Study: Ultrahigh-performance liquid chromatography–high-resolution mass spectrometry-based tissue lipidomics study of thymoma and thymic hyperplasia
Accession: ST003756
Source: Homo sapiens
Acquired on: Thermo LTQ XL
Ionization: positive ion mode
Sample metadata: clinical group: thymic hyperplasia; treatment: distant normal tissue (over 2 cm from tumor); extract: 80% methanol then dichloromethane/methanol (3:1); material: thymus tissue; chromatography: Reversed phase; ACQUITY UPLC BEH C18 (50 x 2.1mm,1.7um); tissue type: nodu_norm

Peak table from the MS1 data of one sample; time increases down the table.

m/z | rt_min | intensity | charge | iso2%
348.309 | 1.32 | 1.6e4 | - | -
634.535 | 1.32 | 1.5e4 | - | -
989.653 | 1.32 | 1.5e4 | 1 | -
464.310 | 1.32 | 1.4e4 | - | -
386.325 | 1.32 | 1.1e4 | - | -
424.280 | 1.32 | 9.3e3 | - | -
453.165 | 1.32 | 8.2e3 | - | -
105.110 | 1.32 | 7.7e3 | - | -
406.327 | 1.32 | 7.6e3 | - | -
892.551 | 1.32 | 7.5e3 | - | -
682.518 | 1.32 | 7.0e3 | - | -
828.536 | 1.33 | 7.8e4 | 1 | -
688.452 | 1.33 | 6.5e4 | 1 | -
112.086 | 1.33 | 2.4e4 | - | -
691.525 | 1.33 | 1.6e4 | 1 | -
864.592 | 1.33 | 1.6e4 | - | -
938.555 | 1.33 | 1.4e4 | 1 | -
920.683 | 1.33 | 1.1e4 | - | -
707.498 | 1.33 | 1.0e4 | - | -
415.235 | 1.33 | 7.9e3 | - | -
294.278 | 1.33 | 6.5e3 | - | -
624.384 | 1.33 | 6.5e3 | - | -
296.258 | 1.33 | 6.0e3 | - | -
830.551 | 1.35 | 5.0e4 | 1 | -
664.452 | 1.35 | 2.9e4 | 1 | -
822.581 | 1.35 | 1.6e4 | 1 | -
401.246 | 1.35 | 1.5e4 | - | -
370.276 | 1.35 | 1.1e4 | - | -
461.303 | 1.35 | 1.1e4 | - | -
848.595 | 1.35 | 1.1e4 | 1 | -
340.392 | 1.35 | 9.9e3 | - | -
879.611 | 1.35 | 8.8e3 | - | -
686.571 | 1.35 | 8.6e3 | - | -
909.587 | 1.35 | 8.5e3 | - | -
632.389 | 1.35 | 8.3e3 | - | -
888.519 | 1.35 | 6.2e3 | - | -
534.353 | 1.37 | 3.2e4 | 1 | -
854.551 | 1.37 | 2.3e4 | 1 | -
296.294 | 1.37 | 1.5e4 | - | -
882.530 | 1.37 | 1.5e4 | 1 | -
546.434 | 1.37 | 1.5e4 | 1 | -
524.297 | 1.37 | 1.4e4 | - | -
196.878 | 1.37 | 1.4e4 | - | -
606.374 | 1.37 | 1.3e4 | - | -
896.509 | 1.37 | 1.1e4 | - | -
846.574 | 1.37 | 8.2e3 | - | -
302.305 | 1.38 | 2.5e4 | 1 | -
608.389 | 1.38 | 2.4e4 | 1 | -
894.603 | 1.38 | 2.2e4 | - | -
908.568 | 1.38 | 1.1e4 | - | -
860.561 | 1.38 | 1.0e4 | - | -
327.336 | 1.38 | 9.3e3 | - | -
969.569 | 1.38 | 8.5e3 | - | -
865.596 | 1.38 | 6.9e3 | - | -
835.584 | 1.40 | 9.4e3 | 2 | -
832.633 | 1.40 | 9.2e3 | - | -
690.467 | 1.40 | 8.0e3 | - | -
162.112 | 1.41 | 1.6e4 | - | -
862.576 | 1.41 | 1.0e4 | - | -
482.358 | 1.41 | 9.7e3 | - | -
646.405 | 1.43 | 2.3e4 | 1 | -
813.571 | 1.43 | 1.0e4 | 2 | -
788.605 | 1.43 | 9.1e3 | 1 | -
866.534 | 1.43 | 6.9e3 | - | -
460.268 | 1.45 | 6.9e4 | 1 | -
656.224 | 1.45 | 5.5e4 | 1 | 19
831.517 | 1.45 | 1.1e4 | - | -
258.110 | 1.45 | 1.1e4 | - | -
895.607 | 1.45 | 1.1e4 | - | -
792.057 | 1.45 | 7.6e3 | - | -
548.392 | 1.45 | 7.2e3 | 3 | -
861.565 | 1.45 | 6.1e3 | - | -
538.384 | 1.46 | 3.2e4 | 1 | -
888.556 | 1.46 | 2.8e4 | - | -
823.549 | 1.46 | 2.6e4 | 1 | -
769.544 | 1.46 | 1.4e4 | 2 | -
744.580 | 1.46 | 1.2e4 | - | -
141.113 | 1.46 | 6.9e3 | - | -
704.483 | 1.46 | 6.8e3 | - | -
426.465 | 1.48 | 4.1e4 | 1 | -
580.359 | 1.48 | 2.1e4 | 1 | -
898.576 | 1.48 | 6.8e3 | - | -
846.522 | 1.48 | 6.4e3 | - | -
866.571 | 1.48 | 6.2e3 | 1 | -
942.544 | 1.48 | 6.1e3 | 1 | -
876.593 | 1.50 | 5.8e4 | 1 | 12
536.405 | 1.50 | 2.4e4 | 1 | -
804.498 | 1.50 | 1.2e4 | 1 | -
868.587 | 1.50 | 1.0e4 | 1 | -
888.592 | 1.50 | 8.0e3 | - | -
822.547 | 1.51 | 7.6e4 | - | -
466.327 | 1.51 | 5.3e4 | 1 | -
830.515 | 1.51 | 2.5e4 | - | -
554.342 | 1.51 | 1.6e4 | 1 | -
747.530 | 1.51 | 1.5e4 | 2 | -
812.504 | 1.51 | 7.7e3 | - | -
852.594 | 1.53 | 7.2e4 | 1 | 9
700.554 | 1.53 | 1.0e4 | - | -
892.588 | 1.55 | 6.2e4 | 1 | 8
836.599 | 1.55 | 4.7e4 | 1 | 13
725.517 | 1.55 | 2.0e4 | 2 | -
456.403 | 1.55 | 1.6e4 | 1 | -
100.731 | 1.55 | 6.7e3 | - | -
656.528 | 1.56 | 7.7e3 | 1 | -
562.420 | 1.58 | 1.0e4 | 1 | -
938.630 | 1.58 | 7.6e3 | 1 | -
356.326 | 1.58 | 7.2e3 | - | -
468.343 | 1.60 | 7.5e4 | 1 | -
864.520 | 1.60 | 5.2e4 | 1 | 12
104.070 | 1.60 | 2.4e4 | - | -
703.505 | 1.60 | 1.8e4 | 2 | -
728.483 | 1.60 | 1.3e4 | 1 | -
834.547 | 1.60 | 1.1e4 | 1 | -
429.403 | 1.61 | 1.5e4 | 1 | -
196.880 | 1.61 | 8.9e3 | - | -
846.509 | 1.61 | 8.6e3 | - | -
878.611 | 1.61 | 6.4e3 | - | -
681.492 | 1.63 | 2.6e4 | 2 | -
125.986 | 1.63 | 1.8e4 | - | -
900.592 | 1.63 | 9.7e3 | 1 | -
612.502 | 1.63 | 7.3e3 | 1 | -
167.012 | 1.66 | 5.4e4 | - | -
659.479 | 1.66 | 2.9e4 | 2 | -
850.541 | 1.66 | 2.1e4 | 1 | -
968.567 | 1.66 | 1.5e4 | - | -
838.556 | 1.66 | 8.1e3 | - | -
950.557 | 1.66 | 6.2e3 | - | -
594.410 | 1.68 | 7.2e3 | 1 | -
637.466 | 1.70 | 2.9e4 | 2 | -
486.391 | 1.70 | 7.1e3 | - | -
568.475 | 1.70 | 6.4e3 | - | -
850.578 | 1.72 | 8.1e4 | 1 | 7
186.043 | 1.72 | 4.5e4 | - | -
470.361 | 1.72 | 1.2e4 | - | -
908.582 | 1.72 | 1.2e4 | - | -
788.541 | 1.73 | 5.0e4 | 1 | 5
615.453 | 1.73 | 2.3e4 | 2 | -
355.331 | 1.73 | 1.5e4 | - | -
812.540 | 1.73 | 8.2e3 | 1 | -
500.465 | 1.73 | 6.3e3 | - | -
425.303 | 1.75 | 1.2e4 | 1 | -
387.267 | 1.75 | 9.5e3 | - | -
450.377 | 1.75 | 8.8e3 | - | -
565.564 | 1.75 | 7.4e3 | 1 | -
447.324 | 1.77 | 2.5e4 | 1 | -
686.437 | 1.77 | 6.4e3 | - | -
858.546 | 1.77 | 5.9e3 | 1 | -
832.531 | 1.78 | 5.1e4 | 1 | -
814.520 | 1.78 | 1.4e4 | - | -
306.276 | 1.78 | 1.1e4 | - | -
196.882 | 1.78 | 9.0e3 | - | -
906.598 | 1.78 | 7.4e3 | 1 | -
301.321 | 1.80 | 3.2e4 | - | -
578.416 | 1.82 | 5.5e4 | 1 | -
327.336 | 1.82 | 5.5e4 | 1 | -
332.291 | 1.82 | 1.9e4 | 1 | -
413.282 | 1.82 | 1.1e4 | 1 | -
552.400 | 1.84 | 5.7e4 | 1 | -
473.340 | 1.84 | 1.9e4 | 1 | -
571.427 | 1.84 | 1.8e4 | 2 | -
522.202 | 1.85 | 3.8e4 | 1 | 12
556.169 | 1.85 | 7.3e3 | - | -
487.204 | 1.85 | 6.3e3 | - | -
355.367 | 1.87 | 8.9e3 | - | -
1124.821 | 1.87 | 6.9e3 | 1 | -
436.341 | 1.89 | 6.0e4 | 1 | -
858.582 | 1.89 | 3.7e4 | 1 | -
796.546 | 1.89 | 7.6e3 | - | -
549.414 | 1.90 | 2.1e4 | 2 | -
1080.795 | 1.90 | 8.5e3 | 1 | -
1036.767 | 1.94 | 9.7e3 | 1 | -
536.369 | 1.96 | 4.0e4 | 1 | -
367.335 | 1.96 | 2.5e4 | 1 | -
527.401 | 1.96 | 1.7e4 | 2 | -
866.608 | 1.96 | 1.7e4 | 1 | 12
142.026 | 1.96 | 1.5e4 | - | -
168.123 | 1.96 | 8.6e3 | - | -
172.133 | 1.96 | 8.1e3 | - | -
510.353 | 1.99 | 2.1e4 | 1 | -
563.256 | 1.99 | 1.1e4 | 1 | -
774.525 | 1.99 | 8.9e3 | 1 | -
747.588 | 2.01 | 1.4e4 | 1 | -
381.296 | 2.01 | 6.9e3 | - | -
429.278 | 2.03 | 5.0e4 | 1 | -
372.292 | 2.03 | 4.8e4 | 1 | -
741.580 | 2.03 | 3.9e4 | 1 | 10
742.634 | 2.03 | 3.6e4 | 1 | 7
489.335 | 2.03 | 2.9e4 | 1 | -
376.341 | 2.03 | 2.7e4 | 1 | -
443.266 | 2.03 | 1.1e4 | 1 | -
992.741 | 2.03 | 1.1e4 | 1 | -
763.560 | 2.03 | 8.3e3 | 1 | -
475.282 | 2.03 | 7.4e3 | - | -
741.636 | 2.03 | 6.9e3 | - | -
769.668 | 2.05 | 1.4e4 | - | -
505.388 | 2.05 | 1.4e4 | 2 | -
850.613 | 2.05 | 1.1e4 | 1 | -
840.572 | 2.05 | 1.1e4 | 1 | -
860.598 | 2.06 | 1.0e4 | 1 | -
368.424 | 2.08 | 6.8e4 | 1 | -
948.716 | 2.10 | 1.4e4 | 1 | 15
483.375 | 2.10 | 1.2e4 | 2 | -
856.568 | 2.13 | 7.1e4 | 1 | -
562.384 | 2.13 | 7.0e3 | - | -
355.331 | 2.15 | 1.5e4 | - | -
904.689 | 2.17 | 1.9e4 | 1 | -
478.176 | 2.19 | 6.0e3 | - | -
860.663 | 2.24 | 1.7e4 | 1 | -
384.934 | 2.28 | 6.4e3 | - | -
431.177 | 2.30 | 2.0e4 | 1 | -
196.882 | 2.30 | 6.6e3 | - | -
566.173 | 2.32 | 2.8e4 | 1 | 14
564.436 | 2.32 | 1.7e4 | 1 | -
816.637 | 2.32 | 1.5e4 | 1 | -
538.420 | 2.33 | 8.6e3 | 1 | -
115.122 | 2.35 | 6.5e4 | 1 | -
814.520 | 2.37 | 1.8e4 | 1 | -
504.357 | 2.37 | 7.6e3 | 1 | -
534.368 | 2.39 | 1.5e4 | 1 | -
241.271 | 2.39 | 6.4e3 | - | -
118.085 | 2.42 | 8.2e4 | - | -
730.242 | 2.42 | 5.6e4 | 1 | 27
772.611 | 2.42 | 1.8e4 | 1 | -
221.060 | 2.42 | 6.3e3 | - | -
550.142 | 2.44 | 7.3e3 | 1 | -
324.216 | 2.46 | 1.3e4 | - | -
111.091 | 2.48 | 6.1e4 | - | -
123.055 | 2.50 | 4.1e4 | - | -
590.452 | 2.50 | 1.8e4 | 1 | -
118.085 | 2.52 | 8.0e4 | - | -
728.585 | 2.52 | 1.8e4 | 1 | 8
184.073 | 2.53 | 2.2e4 | - | -
115.122 | 2.55 | 6.2e4 | - | -
850.577 | 2.55 | 1.8e4 | 1 | -
848.562 | 2.61 | 1.8e4 | 1 | -
684.559 | 2.61 | 1.6e4 | 1 | -
843.590 | 2.61 | 9.1e3 | 1 | -
420.358 | 2.63 | 1.7e4 | 1 | -
126.054 | 2.63 | 8.5e3 | - | -
118.086 | 2.64 | 7.9e4 | - | -
445.365 | 2.66 | 7.8e3 | - | -
132.101 | 2.70 | 8.0e4 | - | -
690.467 | 2.70 | 6.9e3 | - | -
241.252 | 2.72 | 3.4e4 | - | -
640.533 | 2.72 | 1.3e4 | 1 | -
240.268 | 2.73 | 7.4e4 | - | -
516.424 | 2.73 | 4.9e4 | 1 | -
283.299 | 2.73 | 3.5e4 | 1 | -
488.392 | 2.73 | 1.3e4 | 1 | -
790.591 | 2.75 | 1.3e4 | - | -
196.882 | 2.77 | 7.4e3 | - | -
118.085 | 2.79 | 7.9e4 | - | -
266.284 | 2.80 | 1.1e4 | - | -
756.551 | 2.80 | 7.7e3 | - | -
819.575 | 2.82 | 5.9e3 | - | -
596.507 | 2.84 | 1.2e4 | 1 | -
834.581 | 2.86 | 2.4e4 | 1 | -
130.086 | 2.86 | 1.6e4 | - | -
806.551 | 2.86 | 6.1e3 | - | -
804.571 | 2.88 | 1.9e4 | 1 | 14
812.538 | 2.88 | 1.8e4 | 1 | -
838.554 | 2.88 | 1.2e4 | 1 | -
489.219 | 2.88 | 6.2e3 | 1 | -
894.639 | 2.88 | 5.9e3 | - | -
800.577 | 2.89 | 4.3e4 | 1 | 10
791.590 | 2.89 | 7.2e3 | - | -
624.538 | 2.89 | 6.7e3 | 1 | -
816.601 | 2.89 | 6.2e3 | - | -
796.545 | 2.91 | 1.9e4 | 1 | -
475.355 | 2.91 | 1.8e4 | 1 | -
649.658 | 2.93 | 1.7e4 | 1 | 10
415.298 | 2.93 | 7.5e3 | - | -
355.367 | 2.94 | 1.5e4 | - | -
312.325 | 2.94 | 1.0e4 | 1 | -
383.398 | 2.96 | 1.6e4 | 1 | -
830.586 | 2.96 | 1.0e4 | 1 | -
552.481 | 2.96 | 9.6e3 | 1 | -
196.878 | 2.96 | 7.2e3 | - | -
606.446 | 2.96 | 6.7e3 | 1 | -
115.122 | 2.98 | 5.1e4 | - | -
552.327 | 2.98 | 9.2e3 | 1 | -
446.373 | 2.98 | 6.8e3 | 1 | -
427.355 | 2.98 | 6.2e3 | - | -
906.566 | 3.00 | 1.3e4 | - | -
132.101 | 3.02 | 7.8e4 | - | -
840.571 | 3.02 | 2.5e4 | - | -
748.509 | 3.02 | 9.6e3 | 1 | -
121.122 | 3.03 | 5.3e4 | - | -
429.334 | 3.03 | 6.0e3 | 1 | -
474.392 | 3.07 | 1.0e4 | 1 | -
151.096 | 3.09 | 7.1e3 | - | -
907.569 | 3.09 | 6.7e3 | 1 | -
774.562 | 3.10 | 7.5e4 | 1 | -
841.574 | 3.10 | 1.2e4 | - | -
508.454 | 3.10 | 7.5e3 | 1 | -
115.122 | 3.12 | 6.2e4 | - | -
774.526 | 3.12 | 3.5e4 | 1 | 8
196.882 | 3.12 | 6.3e3 | - | -
876.593 | 3.18 | 2.9e4 | 1 | 13
670.465 | 3.20 | 5.0e4 | 1 | 8
596.220 | 3.20 | 1.3e4 | - | -
171.149 | 3.21 | 3.9e4 | - | -
642.434 | 3.21 | 1.4e4 | 1 | -
115.122 | 3.23 | 6.7e4 | - | -
800.577 | 3.23 | 2.8e4 | 1 | -
212.149 | 3.23 | 6.6e3 | - | -
111.091 | 3.25 | 6.3e4 | - | -
580.512 | 3.25 | 6.8e3 | 1 | -
538.384 | 3.25 | 6.2e3 | - | -
445.365 | 3.32 | 1.2e4 | 1 | -
833.533 | 3.34 | 1.6e4 | 1 | -
698.495 | 3.34 | 8.6e3 | 1 | -
196.878 | 3.34 | 6.1e3 | - | -
132.101 | 3.36 | 7.6e4 | - | -
536.501 | 3.36 | 9.7e3 | - | -
756.514 | 3.36 | 8.2e3 | 1 | -
798.524 | 3.38 | 6.8e3 | 1 | -
516.423 | 3.40 | 4.5e4 | 1 | -
434.374 | 3.41 | 7.7e4 | 1 | 2
433.366 | 3.41 | 5.5e4 | - | -
488.392 | 3.41 | 1.1e4 | 1 | -
832.530 | 3.43 | 3.9e4 | - | -
114.091 | 3.43 | 1.3e4 | - | -
144.101 | 3.43 | 9.9e3 | - | -
117.138 | 3.45 | 2.7e4 | - | -
111.091 | 3.49 | 6.4e4 | - | -
798.562 | 3.51 | 6.6e4 | 1 | 6
846.546 | 3.52 | 1.9e4 | 1 | 9
431.350 | 3.52 | 9.9e3 | 1 | -
841.574 | 3.52 | 9.8e3 | - | -
476.407 | 3.52 | 7.7e3 | 1 | -
937.580 | 3.52 | 6.9e3 | 1 | -
196.884 | 3.54 | 6.4e3 | - | -
936.577 | 3.58 | 1.4e4 | - | -
195.122 | 3.58 | 1.3e4 | - | -
840.572 | 3.60 | 2.4e4 | - | -
141.138 | 3.60 | 1.2e4 | - | -
490.423 | 3.60 | 8.2e3 | 1 | -
115.122 | 3.64 | 6.5e4 | - | -
615.157 | 3.64 | 6.6e3 | 1 | -
640.192 | 3.65 | 1.8e4 | 1 | -
536.486 | 3.65 | 8.4e3 | 1 | -
184.180 | 3.71 | 1.7e4 | - | -
255.268 | 3.71 | 7.9e3 | - | -
240.180 | 3.71 | 6.3e3 | - | -
240.268 | 3.73 | 3.2e4 | 1 | -
592.468 | 3.73 | 2.0e4 | 1 | -
552.194 | 3.73 | 1.5e4 | 1 | 19
556.527 | 3.78 | 1.6e4 | 1 | -
111.091 | 3.80 | 6.5e4 | - | -
776.577 | 3.80 | 3.2e4 | 1 | -
566.451 | 3.80 | 6.6e3 | 1 | -
792.573 | 3.82 | 7.7e4 | 1 | -
130.158 | 3.82 | 2.1e4 | - | -
174.160 | 3.84 | 7.2e4 | - | -
145.169 | 3.84 | 5.5e4 | - | -
139.122 | 3.84 | 3.0e4 | - | -
266.284 | 3.84 | 1.3e4 | 1 | -
798.524 | 3.84 | 7.0e3 | - | -
268.299 | 3.86 | 3.2e4 | - | -
185.164 | 3.86 | 7.3e3 | - | -
696.575 | 3.86 | 6.6e3 | 1 | -
844.604 | 3.88 | 4.8e4 | 1 | 11
116.106 | 3.88 | 1.9e4 | - | -
802.593 | 3.89 | 3.7e4 | 1 | 13
311.330 | 3.89 | 1.4e4 | - | -
196.882 | 3.89 | 6.1e3 | - | -
118.086 | 3.91 | 8.1e4 | - | -
110.059 | 3.91 | 1.3e4 | - | -
174.160 | 3.93 | 7.5e4 | - | -
100.111 | 3.95 | 2.1e4 | - | -
530.345 | 3.95 | 1.5e4 | - | -
184.169 | 3.95 | 1.0e4 | - | -
330.336 | 3.97 | 2.6e4 | - | -
694.559 | 3.97 | 1.5e4 | 1 | -
666.528 | 3.99 | 8.0e3 | 1 | -
269.283 | 3.99 | 6.1e3 | - | -
670.466 | 4.01 | 6.4e4 | 1 | 6
358.367 | 4.01 | 2.5e4 | - | -
841.575 | 4.04 | 9.8e3 | - | -
115.122 | 4.06 | 6.0e4 | - | -
804.261 | 4.06 | 2.2e4 | 1 | 39
936.576 | 4.06 | 6.8e3 | - | -
776.230 | 4.08 | 4.1e4 | 1 | 35
118.086 | 4.10 | 7.5e4 | - | -
774.561 | 4.10 | 2.2e4 | 1 | -
492.459 | 4.10 | 8.6e3 | 1 | -
174.160 | 4.12 | 7.2e4 | - | -
111.091 | 4.12 | 6.2e4 | - | -
799.564 | 4.12 | 8.4e3 | - | -
279.159 | 4.15 | 5.7e4 | - | -
552.327 | 4.15 | 2.0e4 | 1 | -
157.133 | 4.15 | 1.1e4 | - | -
893.755 | 4.17 | 1.0e4 | 1 | -
469.363 | 4.17 | 7.8e3 | - | -
464.408 | 4.17 | 6.6e3 | - | -
802.557 | 4.17 | 6.1e3 | - | -
447.382 | 4.19 | 7.1e4 | 1 | -
876.592 | 4.21 | 1.3e4 | 1 | -
121.122 | 4.23 | 6.9e4 | - | -
